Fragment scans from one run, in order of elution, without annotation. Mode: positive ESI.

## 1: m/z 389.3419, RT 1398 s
{268.0019, 100}
{267.0046, 82}
{356.0626, 79}
{282.0465, 75}
{281.0414, 74}
{356.0723, 47}
{250.9676, 35}
{129.0541, 32}
{356.0425, 31}
{73.0466, 28}
{266.0127, 27}
{251.9691, 26}
{251.9892, 26}
{249.9882, 26}
{111.0463, 12}
{111.0768, 6}
{74.0475, 5}

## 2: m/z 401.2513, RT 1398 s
{141.1289, 100}
{277.2112, 62}
{295.2129, 51}
{295.2327, 48}
{169.1202, 15}
{355.2241, 14}
{341.1103, 14}
{81.0698, 13}
{246.1727, 12}
{169.1263, 10}
{125.0898, 8}
{279.2285, 6}
{69.0741, 6}
{189.1246, 5}

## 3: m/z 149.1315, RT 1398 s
{65.0401, 100}
{72.9379, 63}
{77.0404, 33}
{63.0255, 14}
{80.0532, 12}
{71.9295, 11}
{59.0491, 7}
{53.0394, 5}
{115.0048, 5}

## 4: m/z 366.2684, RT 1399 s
{366.2634, 100}
{91.0515, 23}
{88.1128, 8}
{227.0206, 5}
{201.0507, 5}

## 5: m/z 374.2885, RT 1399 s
{269.9955, 100}
{358.0505, 73}
{73.0485, 71}
{321.2291, 46}
{115.0395, 41}
{303.2129, 33}
{358.0724, 24}
{307.2503, 22}
{275.1952, 21}
{98.9861, 19}
{81.0767, 17}
{252.9601, 10}
{219.1334, 9}
{69.0782, 5}

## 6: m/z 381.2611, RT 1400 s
{269.1315, 100}

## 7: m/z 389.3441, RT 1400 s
{268.0027, 100}
{356.0692, 94}
{230.1150, 31}
{73.0519, 29}
{248.9862, 29}
{355.0686, 26}
{251.9579, 22}
{251.9705, 22}
{207.0236, 20}
{266.9815, 15}
{230.1275, 14}
{267.0062, 11}
{129.0529, 8}
{111.0782, 5}

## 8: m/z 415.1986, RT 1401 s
{369.1956, 100}
{211.0622, 27}
{351.1890, 12}
{333.1776, 11}
{251.0948, 7}
{195.0711, 7}
{240.0646, 4}
{387.2084, 4}
{167.0367, 3}
{181.0578, 3}
{333.1550, 3}
{163.0421, 3}

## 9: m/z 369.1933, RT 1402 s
{369.1896, 100}
{211.0620, 85}
{333.1697, 56}
{351.1774, 24}
{195.0764, 22}
{163.0408, 22}
{251.1049, 20}
{110.9772, 18}
{56.9682, 17}
{181.0683, 15}
{167.0340, 15}
{225.0666, 13}
{223.0619, 13}
{104.9983, 12}
{181.0497, 11}
{165.0165, 11}
{351.2087, 11}
{333.1503, 10}
{125.0337, 9}
{237.0759, 9}
{229.0742, 9}
{197.0122, 8}
{351.1902, 5}
{251.0936, 4}
{225.0836, 4}
{155.0151, 4}
{137.0237, 3}
{82.9838, 3}

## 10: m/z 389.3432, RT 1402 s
{356.0669, 100}
{266.9964, 82}
{268.0053, 59}
{266.0186, 32}
{372.1166, 26}
{251.9625, 25}
{282.0551, 18}
{73.0483, 15}
{111.0850, 14}
{281.0333, 13}
{149.0503, 10}
{251.9950, 8}
{207.0430, 8}
{74.0475, 7}
{281.0522, 4}

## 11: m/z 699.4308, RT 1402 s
{699.4313, 100}
{369.1944, 75}
{369.1722, 13}
{211.0598, 12}
{351.1982, 9}
{333.1787, 7}
{351.1792, 5}
{211.0751, 3}

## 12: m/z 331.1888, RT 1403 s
{98.9899, 100}
{331.1846, 60}
{195.0681, 33}
{313.0287, 27}
{155.1012, 24}
{156.8890, 15}
{313.0455, 14}
{95.0895, 11}
{93.0719, 11}
{197.0893, 11}
{81.0768, 10}
{156.1161, 10}
{131.0869, 9}
{195.0525, 8}
{100.9871, 4}
{80.9713, 3}

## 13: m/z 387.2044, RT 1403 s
{277.2169, 100}
{167.0412, 78}
{162.1348, 77}
{199.0158, 42}
{369.1776, 29}
{137.0963, 18}
{124.9942, 17}

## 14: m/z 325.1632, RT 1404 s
{111.0801, 100}
{55.0223, 18}
{110.0972, 14}
{201.0396, 13}
{149.0295, 5}

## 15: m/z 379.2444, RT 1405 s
{379.2479, 100}
{149.0880, 2}
{140.9180, 2}

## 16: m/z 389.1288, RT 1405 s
{251.9689, 100}
{267.9936, 100}
{356.0782, 98}
{281.0569, 66}
{356.0591, 66}
{266.9924, 64}
{250.9688, 31}
{129.0539, 20}
{372.1104, 17}
{73.0519, 15}
{282.0451, 15}
{266.9818, 14}
{223.0625, 13}
{149.0234, 11}
{134.0080, 10}
{93.0717, 4}

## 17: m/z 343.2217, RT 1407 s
{118.0913, 100}
{86.0985, 52}
{72.0831, 48}
{132.1005, 41}
{198.1465, 39}
{57.0716, 29}
{184.1317, 22}
{85.0641, 17}
{57.0593, 9}
{91.0563, 8}
{85.0707, 4}

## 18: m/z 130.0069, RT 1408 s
{77.0387, 100}
{51.0259, 31}
{56.0514, 30}
{103.0530, 29}
{71.9273, 18}
{102.0457, 15}
{84.0403, 14}
{128.0523, 14}
{88.9773, 12}
{50.0190, 9}
{62.0162, 7}
{60.9927, 7}
{56.9652, 7}
{84.0794, 6}
{84.0484, 6}
{75.9424, 5}
{88.9068, 4}
{55.9349, 2}

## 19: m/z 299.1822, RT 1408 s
{283.0518, 100}
{283.0346, 83}
{281.0461, 83}
{250.9782, 78}
{250.9951, 71}
{192.9987, 41}
{267.0253, 32}
{121.1049, 22}
{109.1066, 21}
{209.0245, 14}
{193.0124, 14}
{140.0484, 12}
{75.0491, 9}

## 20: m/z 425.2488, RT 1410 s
{353.2479, 100}
{335.2083, 75}
{228.0520, 44}
{227.0284, 32}
{309.0720, 29}
{227.0449, 19}
{229.0334, 13}
{225.0252, 13}
{181.0296, 11}
{366.1443, 8}

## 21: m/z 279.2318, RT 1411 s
{149.0232, 100}
{201.0448, 20}
{121.0272, 15}
{93.0358, 6}
{65.0398, 5}
{173.0489, 3}
{77.0389, 2}

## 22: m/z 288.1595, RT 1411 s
{242.1563, 100}
{128.0590, 12}
{288.1584, 12}
{172.0818, 11}
{91.0567, 10}
{143.0909, 7}
{214.1615, 6}
{172.8630, 5}
{145.0984, 5}
{127.0538, 5}
{115.0532, 4}
{171.0725, 4}
{143.0791, 2}

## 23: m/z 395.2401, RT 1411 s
{335.2240, 100}
{335.2060, 71}
{317.2140, 23}
{159.1067, 8}

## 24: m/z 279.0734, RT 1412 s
{149.0224, 100}
{201.0471, 16}
{121.0282, 11}
{93.0341, 5}
{65.0403, 5}
{77.0372, 2}

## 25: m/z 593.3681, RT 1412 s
{593.3706, 100}
{355.0674, 88}
{480.2971, 48}
{266.9988, 34}
{451.2926, 33}
{480.2741, 27}
{384.9632, 17}
{575.1228, 16}
{547.1107, 16}
{281.0524, 12}
{193.1041, 10}
{192.1008, 10}
{452.3005, 7}
{166.0795, 4}
{565.3884, 4}

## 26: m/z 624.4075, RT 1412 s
{607.3656, 100}
{579.3776, 36}
{607.4011, 34}
{589.4002, 32}
{282.1841, 32}
{589.3762, 27}
{310.1758, 15}
{350.2520, 15}
{449.2712, 14}
{466.3175, 11}
{579.4189, 10}
{494.2682, 9}
{423.2562, 9}
{624.4083, 8}
{562.3773, 8}
{494.2886, 8}
{322.2037, 8}
{185.1246, 7}
{369.1276, 7}
{506.3228, 6}
{494.3065, 6}
{423.2794, 5}
{181.1386, 5}
{181.1227, 5}
{282.2030, 4}
{281.0567, 4}
{152.1059, 4}
{241.1643, 4}
{449.2533, 4}
{378.2366, 3}
{353.2319, 3}
{350.2701, 3}
{295.1031, 3}
{253.1902, 3}

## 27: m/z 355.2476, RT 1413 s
{277.2112, 100}
{250.9645, 32}
{67.0560, 30}
{73.0484, 24}
{79.0568, 23}
{177.1342, 23}
{91.0578, 22}
{267.0003, 21}
{249.2212, 20}
{266.9926, 19}
{121.0985, 16}
{81.0722, 15}
{149.1284, 14}
{200.8584, 12}
{55.0575, 11}
{133.0983, 10}
{295.2264, 10}
{295.2434, 10}
{69.0688, 10}
{65.0412, 9}
{259.2144, 9}
{105.0675, 9}
{231.2126, 9}
{95.0825, 8}
{207.1320, 8}
{119.0834, 6}
{93.0670, 6}
{57.0715, 4}
{199.1500, 4}
{167.1404, 4}
{143.0807, 3}
{123.0781, 3}

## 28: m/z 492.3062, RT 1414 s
{234.1470, 100}
{262.1425, 48}
{231.1618, 36}
{86.0991, 6}

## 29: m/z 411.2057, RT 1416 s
{333.1673, 100}
{351.1836, 17}
{219.0569, 6}

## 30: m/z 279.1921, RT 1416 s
{149.0228, 100}
{201.0447, 14}
{121.0277, 12}
{65.0391, 4}
{93.0356, 4}
{173.0495, 3}
{57.0724, 2}

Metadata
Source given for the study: vinegar
MS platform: Agilent 5977B,  TripleTOF5600
Material: commercial vinegar
Title: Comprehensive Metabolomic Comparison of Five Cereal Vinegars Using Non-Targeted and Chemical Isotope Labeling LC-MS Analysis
